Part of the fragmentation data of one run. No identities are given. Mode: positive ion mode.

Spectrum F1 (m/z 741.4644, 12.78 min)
95.0803: 13%, 127.0329: 8%, 135.1124: 13%, 147.1169: 14%, 175.1364: 11%, 184.0764: 21%, 205.1918: 8%, 241.0764: 9%, 267.1571: 10%, 278.1837: 10%, 307.2294: 18%, 339.1808: 8%, 355.2228: 9%, 407.2851: 8%, 423.3037: 21%, 491.2693: 100%, 492.2690: 17%, 613.4522: 8%, 629.4407: 32%, 630.4398: 10%, 631.4434: 10%, 723.6036: 9%

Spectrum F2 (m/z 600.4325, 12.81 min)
119.0847: 16%, 133.0980: 11%, 137.0923: 12%, 145.0979: 12%, 147.0773: 16%, 159.1156: 14%, 161.1331: 13%, 163.1119: 21%, 165.0914: 53%, 171.1162: 13%, 181.1206: 21%, 183.1175: 14%, 185.1281: 14%, 189.1250: 14%, 197.1324: 12%, 203.1435: 34%, 207.1323: 11%, 221.1521: 100%, 222.1523: 13%, 285.1856: 11%, 287.2002: 11%, 299.2017: 14%, 313.2140: 12%, 325.2137: 19%, 340.2360: 34%, 341.2403: 12%, 428.2850: 11%, 440.2890: 19%

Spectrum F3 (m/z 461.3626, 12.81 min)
107.0829: 3%, 133.0996: 4%, 141.0207: 3%, 144.0809: 31%, 145.0818: 6%, 221.1115: 3%, 223.0598: 3%, 223.0853: 12%, 224.0950: 100%, 225.0664: 3%, 225.0996: 38%, 226.1017: 3%, 237.1024: 16%, 238.1046: 6%, 250.1133: 4%, 431.3347: 5%, 459.3371: 39%

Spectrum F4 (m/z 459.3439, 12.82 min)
105.0644: 2%, 123.1169: 2%, 144.0797: 9%, 223.0859: 11%, 224.0428: 2%, 224.0942: 100%, 225.1000: 18%, 237.1028: 21%, 250.1048: 3%, 361.2268: 2%, 431.3445: 3%, 432.3442: 2%, 459.3392: 59%

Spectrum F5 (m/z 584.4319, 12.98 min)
119.0863: 34%, 131.0845: 25%, 133.0978: 35%, 145.1024: 57%, 147.1157: 35%, 157.0993: 42%, 159.1164: 35%, 165.0910: 55%, 169.1011: 22%, 171.1135: 36%, 173.1319: 31%, 175.1497: 30%, 185.1332: 37%, 191.1425: 20%, 197.1319: 31%, 199.1478: 23%, 203.1472: 32%, 209.1311: 40%, 211.1491: 34%, 221.1519: 63%, 223.1447: 25%, 299.1389: 100%, 352.2383: 47%, 491.3499: 38%, 492.3532: 20%, 504.3621: 50%, 505.3612: 21%, 558.0142: 35%

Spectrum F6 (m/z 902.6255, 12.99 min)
201.1614: 2%, 215.1800: 2%, 321.2607: 5%, 339.2694: 15%, 340.2718: 4%, 357.2788: 9%, 358.2823: 3%, 492.3104: 100%, 493.3136: 32%, 494.3192: 5%, 510.3209: 4%, 848.5790: 3%, 849.5904: 2%, 866.5851: 3%, 867.5943: 4%, 902.6133: 3%

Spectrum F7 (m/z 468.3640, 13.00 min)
107.0489: 4%, 133.1032: 4%, 163.1161: 4%, 165.0915: 6%, 166.0933: 4%, 186.0656: 16%, 194.9884: 4%, 204.0840: 5%, 305.2806: 19%, 431.2417: 4%, 468.3580: 100%

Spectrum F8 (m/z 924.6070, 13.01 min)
468.3571: 2%, 532.2979: 6%, 533.2998: 4%, 922.0103: 8%, 923.0150: 4%, 924.5942: 100%

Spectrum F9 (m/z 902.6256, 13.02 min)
236.0935: 3%, 321.2577: 4%, 339.2684: 14%, 340.2712: 4%, 357.2783: 8%, 492.3109: 100%, 493.3139: 35%, 494.3170: 5%, 510.3225: 4%, 848.5799: 4%, 849.5848: 2%, 866.5884: 2%, 867.5961: 2%, 884.6049: 3%, 902.6130: 2%

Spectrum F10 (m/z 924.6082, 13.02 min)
339.2407: 16%, 477.3496: 23%, 492.3189: 21%, 493.3161: 40%, 532.3000: 98%, 533.3088: 40%, 906.5784: 23%, 922.0190: 100%

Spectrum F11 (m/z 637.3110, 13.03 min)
147.1194: 4%, 421.2413: 5%, 422.2476: 4%, 459.2234: 8%, 473.2298: 4%, 474.2491: 3%, 500.2160: 5%, 503.2390: 7%, 513.2344: 4%, 515.2454: 4%, 517.2141: 3%, 531.2306: 4%, 543.2786: 3%, 549.2807: 13%, 559.2701: 100%, 560.2734: 37%, 561.2770: 7%, 577.2612: 3%, 578.2866: 14%, 587.2664: 26%, 588.2784: 8%, 597.4080: 8%, 605.2733: 4%, 619.2897: 57%, 620.2938: 33%, 621.2871: 7%, 635.4885: 5%, 637.3015: 47%

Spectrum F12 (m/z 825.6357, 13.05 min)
173.1342: 3%, 253.1922: 2%, 255.2122: 2%, 289.2123: 3%, 357.2769: 14%, 358.2825: 4%, 379.2953: 4%, 397.3104: 100%, 398.3132: 24%, 399.3217: 5%, 415.3189: 3%, 423.3087: 6%, 424.3115: 2%, 753.5787: 2%

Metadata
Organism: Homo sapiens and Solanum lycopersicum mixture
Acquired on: maXis
Study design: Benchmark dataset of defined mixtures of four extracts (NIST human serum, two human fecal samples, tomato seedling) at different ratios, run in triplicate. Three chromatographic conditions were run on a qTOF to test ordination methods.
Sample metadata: extract: 70/30 methanol/water, SPE Oasis HLB; serum percent: 0; material: mixture of human serum (NIST SRM 1950), human fecal extracts and tomato seedling extract
Dataset: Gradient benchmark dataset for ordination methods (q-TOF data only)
